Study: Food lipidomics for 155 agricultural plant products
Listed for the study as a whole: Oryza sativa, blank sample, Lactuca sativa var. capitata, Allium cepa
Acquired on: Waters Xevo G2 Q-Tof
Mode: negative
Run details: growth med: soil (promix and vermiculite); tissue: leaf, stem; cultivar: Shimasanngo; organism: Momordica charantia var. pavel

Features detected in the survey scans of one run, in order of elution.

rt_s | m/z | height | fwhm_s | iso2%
47 | 206.975 | 4.6e2 | 2 | -
47 | 187.857 | 2.2e2 | 2 | -
47 | 135.023 | 2.1e2 | 1 | -
47 | 309.210 | 2.2e2 | 2 | -
47 | 195.811 | 5.9e2 | 12 | -
47 | 681.424 | 4.2e2 | 4 | -
47 | 144.922 | 2.4e2 | 2 | -
48 | 189.860 | 2.2e2 | 3 | -
48 | 132.866 | 3.1e2 | 2 | -
48 | 182.839 | 2.2e2 | 2 | -
48 | 199.806 | 4.0e2 | 3 | -
49 | 197.810 | 7.9e2 | 14 | -
49 | 673.395 | 5.2e2 | 3 | -
49 | 199.808 | 4.1e2 | 4 | -
49 | 180.840 | 7.1e2 | 12 | -
49 | 125.875 | 3.1e2 | 3 | -
49 | 123.057 | 2.4e2 | 1 | -
49 | 187.863 | 1.9e2 | 2 | -
50 | 160.844 | 2.8e2 | 2 | -
50 | 257.822 | 5.5e2 | 4 | -
50 | 320.716 | 2.9e2 | 7 | -
50 | 206.978 | 2.0e2 | 2 | -
50 | 162.843 | 3.0e2 | 3 | -
50 | 322.724 | 2.3e2 | 3 | -
51 | 793.426 | 3.9e2 | 3 | -
51 | 121.040 | 2.1e2 | 3 | -
51 | 210.949 | 4.2e2 | 7 | -
51 | 261.896 | 3.8e2 | 10 | -
51 | 206.973 | 2.2e2 | 2 | -
52 | 148.051 | 3.1e2 | 2 | -
52 | 324.713 | 2.6e2 | 2 | -
52 | 257.817 | 5.8e2 | 4 | -
52 | 297.871 | 3.1e2 | 1 | -
52 | 678.398 | 4.4e2 | 2 | -
52 | 695.390 | 2.1e2 | 5 | -
52 | 775.426 | 2.1e2 | 3 | -
53 | 836.449 | 7.8e2 | 3 | -
53 | 158.974 | 3.9e2 | 1 | -
53 | 125.870 | 2.0e2 | 2 | -
53 | 322.713 | 2.0e2 | 3 | -
53 | 341.053 | 2.0e2 | 3 | -
53 | 134.867 | 3.2e2 | 1 | -
53 | 121.044 | 3.1e2 | 2 | -
53 | 160.843 | 3.1e2 | 13 | -
53 | 137.005 | 3.3e2 | 3 | -
53 | 123.057 | 2.6e2 | 3 | -
54 | 187.860 | 2.1e2 | 2 | -
54 | 793.428 | 2.0e2 | 2 | -
54 | 741.438 | 2.8e2 | 2 | -
54 | 189.858 | 3.4e2 | 3 | -
55 | 836.448 | 7.6e2 | 1 | -
55 | 158.978 | 3.9e2 | 4 | -
55 | 297.868 | 2.1e2 | 2 | -
55 | 695.401 | 2.1e2 | 1 | -
56 | 259.818 | 2.6e2 | 4 | -
56 | 137.012 | 2.2e2 | 5 | -
56 | 148.054 | 2.3e2 | 2 | -
56 | 180.841 | 6.1e2 | 9 | -
56 | 261.890 | 4.2e2 | 3 | -
56 | 837.464 | 3.5e2 | 3 | -
56 | 303.943 | 2.7e2 | 3 | -
56 | 399.924 | 2.0e2 | 2 | -
57 | 713.388 | 4.5e2 | 1 | -
57 | 199.808 | 3.5e2 | 3 | -
57 | 265.152 | 2.5e2 | 3 | -
57 | 255.824 | 5.7e2 | 8 | -
57 | 257.821 | 5.5e2 | 14 | -
57 | 723.440 | 2.8e2 | 3 | -
57 | 257.818 | 4.7e2 | 5 | -
58 | 341.048 | 2.0e2 | 4 | -
58 | 255.828 | 6.3e2 | 2 | -
58 | 158.976 | 3.4e2 | 2 | -
58 | 682.412 | 2.4e2 | 2 | -
58 | 206.974 | 3.6e2 | 7 | -
58 | 320.722 | 3.3e2 | 2 | -
58 | 322.721 | 2.5e2 | 2 | -
58 | 678.403 | 6.0e2 | 5 | -
58 | 723.430 | 3.2e2 | 2 | -
58 | 121.041 | 2.2e2 | 2 | -
59 | 136.054 | 2.6e2 | 1 | -
59 | 303.935 | 2.4e2 | 2 | -
59 | 162.839 | 2.8e2 | 10 | -
59 | 713.390 | 4.2e2 | 1 | -
60 | 631.388 | 3.1e2 | 3 | -
60 | 243.902 | 2.6e2 | 5 | -
60 | 125.876 | 2.2e2 | 2 | -
60 | 320.722 | 3.5e2 | 1 | -
61 | 665.417 | 2.4e2 | 1 | -
61 | 210.953 | 3.9e2 | 2 | -
61 | 324.712 | 4.4e2 | 2 | -
62 | 148.053 | 2.4e2 | 2 | -
62 | 322.717 | 3.2e2 | 3 | -
62 | 199.807 | 3.7e2 | 3 | -
63 | 299.866 | 6.1e2 | 3 | -
63 | 320.717 | 3.3e2 | 2 | -
64 | 261.893 | 4.2e2 | 4 | -
65 | 195.805 | 7.4e2 | 2 | -
65 | 322.714 | 3.6e2 | 4 | -
65 | 162.845 | 2.9e2 | 2 | -
65 | 162.840 | 3.7e2 | 4 | -
65 | 297.876 | 3.6e2 | 2 | -
65 | 158.978 | 4.0e2 | 2 | -
65 | 187.861 | 2.7e2 | 2 | -
66 | 180.840 | 7.1e2 | 3 | -
66 | 125.876 | 2.4e2 | 2 | -
66 | 121.041 | 2.2e2 | 3 | -
66 | 178.974 | 2.9e2 | 2 | -
67 | 318.718 | 2.5e2 | 1 | -
67 | 134.866 | 2.4e2 | 3 | -
67 | 123.059 | 2.2e2 | 3 | -
67 | 255.823 | 6.0e2 | 7 | -
67 | 136.053 | 2.1e2 | 4 | -
67 | 162.846 | 2.2e2 | 3 | -
68 | 243.899 | 4.0e2 | 4 | -
68 | 303.941 | 2.5e2 | 3 | -
69 | 263.891 | 4.5e2 | 3 | -
69 | 261.896 | 3.6e2 | 2 | -
69 | 199.806 | 3.5e2 | 5 | -
69 | 144.924 | 3.3e2 | 5 | -
69 | 210.954 | 2.8e2 | 3 | -
69 | 142.035 | 2.3e2 | 2 | -
69 | 220.847 | 1.9e2 | 1 | -
69 | 180.841 | 5.9e2 | 2 | -
69 | 160.843 | 3.6e2 | 5 | -
69 | 162.838 | 3.3e2 | 2 | -
69 | 669.456 | 4.3e2 | 1 | -
69 | 339.920 | 2.9e2 | 2 | -
69 | 322.708 | 2.3e2 | 3 | -
70 | 110.037 | 2.1e2 | 3 | -
70 | 144.885 | 2.1e2 | 2 | -
70 | 263.895 | 2.1e2 | 2 | -
70 | 299.862 | 2.3e2 | 2 | -
70 | 162.843 | 3.1e2 | 2 | -
70 | 320.722 | 4.0e2 | 2 | -
71 | 107.023 | 2.5e2 | 4 | -
71 | 259.816 | 4.3e2 | 3 | -
71 | 223.839 | 2.4e2 | 4 | -
72 | 277.184 | 2.4e2 | 1 | -
72 | 255.825 | 5.2e2 | 2 | -
72 | 322.714 | 3.3e2 | 3 | -
72 | 162.841 | 4.3e2 | 3 | -
72 | 303.941 | 2.2e2 | 3 | -
73 | 223.843 | 2.3e2 | 2 | -
73 | 485.368 | 2.0e2 | 2 | -
73 | 141.868 | 2.0e2 | 2 | -
73 | 835.465 | 3.3e2 | 2 | -
73 | 319.767 | 2.6e2 | 1 | -
73 | 144.883 | 4.0e2 | 3 | -
73 | 158.976 | 5.0e2 | 5 | -
73 | 257.819 | 4.8e2 | 2 | -
74 | 255.822 | 7.6e2 | 3 | -
74 | 243.904 | 2.2e2 | 4 | -
74 | 707.402 | 2.7e2 | 3 | -
74 | 557.343 | 2.4e2 | 3 | -
74 | 513.356 | 3.9e2 | 3 | -
74 | 261.894 | 3.6e2 | 4 | -
74 | 144.880 | 2.7e2 | 2 | -
74 | 205.842 | 2.0e2 | 3 | -
74 | 299.869 | 4.1e2 | 1 | -
74 | 721.374 | 4.0e2 | 1 | -
75 | 144.928 | 2.9e2 | 2 | -
75 | 259.816 | 2.4e2 | 2 | -
76 | 721.368 | 5.2e2 | 1 | -
76 | 116.926 | 2.6e2 | 2 | -
76 | 322.720 | 2.8e2 | 4 | -
76 | 134.892 | 2.4e2 | 3 | -
76 | 339.918 | 2.4e2 | 3 | -
76 | 669.446 | 2.8e2 | 2 | -
77 | 291.200 | 2.5e2 | 5 | -
77 | 297.874 | 3.3e2 | 3 | -
77 | 101.937 | 2.9e2 | 6 | -
77 | 669.458 | 2.3e2 | 1 | -
77 | 199.805 | 5.4e2 | 5 | -
77 | 107.026 | 3.0e2 | 2 | -
77 | 200.860 | 2.2e2 | 2 | -
78 | 160.843 | 3.5e2 | 2 | -
78 | 144.925 | 3.6e2 | 1 | -
78 | 142.880 | 2.7e2 | 1 | -
78 | 311.169 | 3.9e2 | 3 | -
78 | 214.882 | 2.0e2 | 2 | -
79 | 162.839 | 6.8e2 | 1 | -
79 | 320.719 | 3.7e2 | 1 | -
79 | 255.821 | 7.4e2 | 3 | -
79 | 721.376 | 4.2e2 | 3 | -
79 | 116.930 | 2.6e2 | 2 | -
79 | 579.306 | 2.0e2 | 2 | -
79 | 563.323 | 5.2e2 | 3 | -
80 | 257.818 | 5.8e2 | 2 | -
80 | 137.007 | 2.7e2 | 2 | -
80 | 263.890 | 3.4e2 | 8 | -
80 | 243.900 | 2.9e2 | 3 | -
81 | 206.977 | 2.3e2 | 3 | -
81 | 303.938 | 3.0e2 | 1 | -
81 | 178.976 | 2.1e2 | 2 | -
81 | 130.042 | 2.1e2 | 3 | -
81 | 199.807 | 5.4e2 | 4 | -
82 | 158.978 | 3.8e2 | 3 | -
82 | 721.360 | 2.6e2 | 3 | -
82 | 144.928 | 2.5e2 | 3 | -
82 | 220.846 | 2.6e2 | 4 | -
82 | 109.044 | 6.4e2 | 2 | -
82 | 322.715 | 5.2e2 | 3 | -
82 | 223.841 | 3.0e2 | 2 | -
82 | 206.970 | 2.4e2 | 3 | -
82 | 210.950 | 2.2e2 | 2 | -
82 | 669.449 | 2.1e2 | 5 | -
83 | 320.723 | 3.7e2 | 2 | -
83 | 243.904 | 3.1e2 | 2 | -
83 | 299.869 | 2.6e2 | 4 | -
83 | 161.847 | 1.9e2 | 1 | -
83 | 142.880 | 2.0e2 | 7 | -
83 | 257.819 | 5.2e2 | 2 | -
83 | 144.880 | 3.0e2 | 4 | -
83 | 137.008 | 2.4e2 | 2 | -
84 | 671.454 | 2.4e2 | 2 | -
85 | 297.868 | 4.3e2 | 3 | -
86 | 223.833 | 2.7e2 | 3 | -
86 | 107.024 | 2.1e2 | 3 | -
86 | 158.974 | 6.3e2 | 2 | -
86 | 255.820 | 3.7e2 | 3 | -
86 | 320.719 | 3.4e2 | 4 | -
87 | 259.816 | 3.5e2 | 3 | -
87 | 180.837 | 4.6e2 | 1 | -
87 | 243.903 | 3.9e2 | 1 | -
87 | 206.972 | 2.8e2 | 2 | -
87 | 132.865 | 2.6e2 | 2 | -
87 | 148.053 | 2.2e2 | 1 | -
88 | 125.875 | 4.1e2 | 2 | -
88 | 144.879 | 4.0e2 | 2 | -
88 | 142.884 | 2.3e2 | 4 | -
88 | 322.712 | 5.3e2 | 1 | -
88 | 341.924 | 3.1e2 | 2 | -
88 | 134.037 | 2.4e2 | 2 | -
88 | 671.463 | 2.2e2 | 5 | -
89 | 121.043 | 3.2e2 | 3 | -
89 | 562.314 | 3.1e2 | 2 | -
89 | 257.820 | 7.6e2 | 5 | -
90 | 255.823 | 6.4e2 | 3 | -
90 | 320.714 | 3.1e2 | 3 | -
90 | 160.842 | 2.9e2 | 6 | -
90 | 106.040 | 2.2e2 | 3 | -
90 | 297.867 | 2.6e2 | 3 | -
90 | 669.448 | 2.1e2 | 3 | -
91 | 162.840 | 2.8e2 | 3 | -
91 | 299.869 | 4.8e2 | 4 | -
91 | 320.718 | 3.6e2 | 5 | -
91 | 577.306 | 2.9e2 | 3 | -
91 | 158.977 | 4.5e2 | 3 | -
91 | 676.157 | 2.1e2 | 2 | -
91 | 243.901 | 2.0e2 | 2 | -
92 | 549.281 | 7.2e2 | 4 | -
92 | 638.178 | 2.6e2 | 2 | -
92 | 206.971 | 2.0e2 | 2 | -
92 | 210.948 | 2.8e2 | 2 | -
92 | 142.880 | 2.5e2 | 1 | -
92 | 324.707 | 2.0e2 | 4 | -
92 | 158.974 | 6.7e2 | 3 | -
92 | 577.318 | 3.2e2 | 1 | -
92 | 144.883 | 2.0e2 | 2 | -
93 | 550.292 | 3.7e2 | 4 | -
93 | 551.283 | 3.0e2 | 6 | -
93 | 255.825 | 6.7e2 | 6 | -
93 | 160.845 | 2.5e2 | 4 | -
93 | 303.944 | 3.6e2 | 4 | -
93 | 638.189 | 2.1e2 | 2 | -
93 | 199.806 | 5.8e2 | 2 | -
93 | 325.184 | 4.9e2 | 4 | -
93 | 671.472 | 2.2e2 | 3 | -
93 | 640.180 | 2.1e2 | 1 | -
94 | 324.716 | 2.4e2 | 1 | -
94 | 222.830 | 2.1e2 | 2 | -
94 | 261.894 | 4.4e2 | 2 | -
94 | 325.189 | 6.2e2 | 4 | -
94 | 693.452 | 2.9e2 | 4 | -
94 | 220.845 | 2.1e2 | 3 | -
94 | 514.315 | 2.0e2 | 2 | -
95 | 243.898 | 4.0e2 | 3 | -
95 | 134.035 | 2.8e2 | 1 | -
95 | 160.841 | 2.6e2 | 2 | -
95 | 109.039 | 7.6e2 | 3 | -
95 | 144.925 | 3.0e2 | 2 | -
95 | 144.881 | 3.9e2 | 2 | -
95 | 669.461 | 2.6e2 | 2 | -
96 | 162.834 | 3.1e2 | 2 | -
96 | 318.713 | 2.9e2 | 1 | -
96 | 299.870 | 3.0e2 | 2 | -
96 | 263.886 | 4.0e2 | 3 | -
96 | 297.873 | 3.6e2 | 4 | -
96 | 669.446 | 2.0e2 | 1 | -
97 | 320.719 | 5.0e2 | 2 | -
97 | 220.841 | 3.3e2 | 2 | -
97 | 106.042 | 3.1e2 | 2 | -
97 | 243.903 | 3.0e2 | 2 | -
97 | 187.861 | 2.2e2 | 2 | -
98 | 564.332 | 6.7e2 | 1 | -
98 | 666.054 | 3.4e2 | 3 | -
98 | 160.842 | 2.8e2 | 1 | -
98 | 483.268 | 3.9e2 | 3 | -
98 | 162.840 | 2.9e2 | 2 | -
98 | 121.041 | 2.6e2 | 1 | -
98 | 671.472 | 4.4e2 | 2 | -
98 | 259.818 | 3.7e2 | 4 | -
98 | 223.846 | 2.9e2 | 3 | -
98 | 107.025 | 2.6e2 | 3 | -
98 | 136.049 | 2.2e2 | 3 | -
98 | 130.045 | 1.9e2 | 1 | -
99 | 137.010 | 3.0e2 | 3 | -
99 | 297.867 | 2.7e2 | 4 | -
99 | 160.837 | 3.2e2 | 2 | -
99 | 106.040 | 2.6e2 | 3 | -
100 | 337.206 | 3.0e2 | 2 | -
100 | 666.067 | 4.3e2 | 3 | -
100 | 476.283 | 5.4e2 | 2 | -
100 | 299.202 | 2.3e2 | 3 | -
101 | 322.716 | 3.0e2 | 4 | -
101 | 142.884 | 2.9e2 | 1 | -
101 | 180.840 | 7.4e2 | 9 | -
101 | 667.067 | 2.8e2 | 2 | -
101 | 134.035 | 2.3e2 | 2 | -
101 | 136.055 | 2.5e2 | 1 | -
102 | 223.840 | 3.2e2 | 3 | -
102 | 257.816 | 5.0e2 | 3 | -
102 | 320.716 | 3.1e2 | 4 | -
102 | 121.039 | 2.5e2 | 1 | -
102 | 318.713 | 2.2e2 | 2 | -
103 | 146.964 | 1.9e2 | 2 | -
103 | 255.821 | 6.1e2 | 8 | -
103 | 109.037 | 7.1e2 | 3 | -
104 | 564.337 | 2.4e2 | 2 | -
104 | 320.722 | 2.6e2 | 2 | -
104 | 125.870 | 2.0e2 | 2 | -
104 | 322.721 | 2.6e2 | 3 | -
105 | 144.923 | 2.5e2 | 4 | -
105 | 255.823 | 6.0e2 | 6 | -
105 | 320.717 | 3.4e2 | 3 | -
105 | 158.973 | 5.9e2 | 7 | -
105 | 146.966 | 2.8e2 | 3 | -
105 | 739.428 | 2.1e2 | 3 | -
106 | 109.041 | 7.0e2 | 18 | -
106 | 322.713 | 2.7e2 | 2 | -
106 | 160.846 | 2.9e2 | 3 | -
106 | 669.448 | 4.0e2 | 10 | -
106 | 693.450 | 2.6e2 | 7 | -
106 | 564.326 | 2.2e2 | 2 | -
107 | 187.859 | 2.8e2 | 3 | -
107 | 136.050 | 2.4e2 | 3 | -
108 | 160.842 | 4.9e2 | 2 | -
108 | 144.881 | 3.2e2 | 7 | -
108 | 299.866 | 2.9e2 | 4 | -
108 | 837.504 | 2.0e2 | 3 | -
108 | 320.711 | 3.0e2 | 2 | -
108 | 694.452 | 2.6e2 | 2 | -
108 | 339.196 | 6.8e2 | 2 | -
108 | 121.039 | 3.8e2 | 5 | -
109 | 259.817 | 5.1e2 | 3 | -
109 | 648.123 | 2.2e2 | 4 | -
110 | 142.880 | 2.9e2 | 7 | -
110 | 299.198 | 2.0e2 | 4 | -
111 | 608.323 | 4.3e2 | 3 | -
111 | 322.723 | 3.6e2 | 2 | -
111 | 622.342 | 2.6e2 | 3 | -
111 | 116.925 | 2.3e2 | 2 | -
111 | 585.225 | 2.0e2 | 3 | -
111 | 255.827 | 7.2e2 | 3 | -
111 | 162.840 | 2.8e2 | 4 | -
112 | 769.433 | 3.8e2 | 6 | -
112 | 223.843 | 1.9e2 | 5 | -
112 | 759.414 | 3.0e2 | 6 | -
113 | 661.408 | 4.7e2 | 2 | -
113 | 757.397 | 3.5e2 | 3 | -
113 | 243.900 | 4.0e2 | 2 | -
113 | 134.036 | 2.4e2 | 2 | -
113 | 187.863 | 2.3e2 | 3 | -
113 | 158.977 | 7.4e2 | 11 | -
113 | 257.819 | 6.7e2 | 4 | -
113 | 802.428 | 3.9e2 | 5 | -
113 | 775.410 | 3.9e2 | 4 | -
113 | 671.476 | 3.4e2 | 1 | -
113 | 200.864 | 2.8e2 | 2 | -
113 | 162.837 | 2.6e2 | 5 | -
114 | 158.974 | 7.6e2 | 4 | -
114 | 768.432 | 3.0e2 | 3 | -
114 | 109.042 | 6.8e2 | 8 | -
114 | 261.895 | 5.9e2 | 5 | -
114 | 671.465 | 3.2e2 | 3 | -
114 | 721.420 | 4.3e2 | 4 | -
114 | 121.043 | 3.3e2 | 2 | -
114 | 142.886 | 3.0e2 | 2 | -
114 | 133.038 | 2.2e2 | 1 | -
114 | 787.454 | 2.1e2 | 3 | -
115 | 297.868 | 2.2e2 | 5 | -
115 | 146.969 | 2.1e2 | 2 | -
115 | 485.293 | 5.0e2 | 1 | -
115 | 784.409 | 4.2e2 | 4 | -
115 | 661.405 | 2.2e2 | 3 | -
115 | 541.337 | 3.7e2 | 2 | -
115 | 767.423 | 3.7e2 | 7 | -
115 | 776.416 | 2.1e2 | 3 | -
116 | 322.712 | 3.1e2 | 2 | -
116 | 159.978 | 2.2e2 | 1 | -
